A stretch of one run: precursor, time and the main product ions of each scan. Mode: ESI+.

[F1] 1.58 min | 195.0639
121.065 100
89.060 98
149.060 93
172.953 91
99.044 90
195.064 86
72.081 84
151.076 69
154.086 65
70.066 56
136.076 51
107.086 51
131.951 47
96.045 46
149.962 43
154.942 43
126.972 41
149.096 40
172.978 38
135.081 36
105.070 35
179.070 34
150.092 34
101.060 33
94.065 33
136.040 31
178.087 30
168.102 30
83.049 30
125.060 29
150.055 29
126.055 29
138.066 28
167.071 28
123.081 28
178.050 28

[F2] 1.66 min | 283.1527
283.152 100
238.108 16
84.081 14
153.066 14
70.065 12
98.060 12
177.055 12
85.029 11
86.060 11
205.062 9
203.071 9
72.081 9
198.113 9
166.086 8
265.142 7
81.034 7
265.118 7
84.045 6
220.097 6
87.044 6
99.044 6
95.049 6
152.071 6
89.060 5
123.081 5
115.971 5
81.070 5
82.065 5
130.086 5
50.938 4

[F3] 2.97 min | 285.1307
285.131 100
233.081 13
251.091 11
251.128 11
209.118 11
123.081 10
168.102 10
107.086 9
93.070 9
165.055 9
95.086 8
84.045 8
223.097 8
101.060 7
271.074 7
233.117 7
99.044 7
249.148 7
97.065 7
81.070 6
109.065 6
241.118 6
111.081 6
105.070 6
87.044 6
251.165 6
86.097 5
119.086 5
191.107 5
183.102 5
125.060 5
205.123 5
249.113 5
233.154 5
84.081 5
121.101 5

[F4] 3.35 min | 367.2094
367.209 100
116.071 9
168.102 9
99.044 7
163.039 7
349.200 7
321.181 7
178.087 6
303.170 6
241.118 6
126.092 6
166.086 5
86.096 5
107.085 5
95.085 5
108.081 5
134.097 5
123.080 5
194.118 4
70.065 4
133.101 4
150.091 4
119.086 4
125.096 4
275.176 4
81.070 4
105.070 3
95.049 3
187.087 3
322.183 3
137.060 3
84.081 3
81.034 3
55.055 3
136.076 3
133.065 3

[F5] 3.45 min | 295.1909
209.117 100
125.096 77
109.065 77
107.086 73
93.070 71
111.081 70
99.081 65
105.070 65
95.086 64
81.070 61
127.112 59
149.096 56
125.060 56
121.101 56
99.044 56
109.101 56
136.113 55
119.086 54
279.123 53
123.081 53
133.101 50
135.081 50
151.112 49
145.102 48
149.133 47
153.091 47
295.189 47
137.096 45
149.060 45
95.049 39
195.102 39
79.054 38
127.076 37
191.107 37
159.117 37
67.055 35

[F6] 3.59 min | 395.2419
395.240 100
107.086 33
89.060 33
109.065 31
95.086 31
81.070 31
272.128 30
81.034 28
85.065 25
109.101 24
86.096 24
271.120 24
99.044 23
137.060 23
125.096 22
121.101 22
159.117 22
133.086 22
137.096 21
133.101 20
135.081 20
83.049 18
147.117 18
149.096 17
97.065 17
72.081 16
83.086 16
123.081 16
127.112 16
127.076 15
67.055 15
187.149 15
119.086 15
55.055 15
377.195 14
99.081 13

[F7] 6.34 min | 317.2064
317.207 100
99.044 13
97.065 10
101.060 9
91.888 9
90.977 8
115.076 8
95.086 7
109.101 7
121.101 6
81.070 6
57.070 6
113.060 6
183.102 5
191.110 5
165.091 5
69.070 4
155.107 4
95.028 4

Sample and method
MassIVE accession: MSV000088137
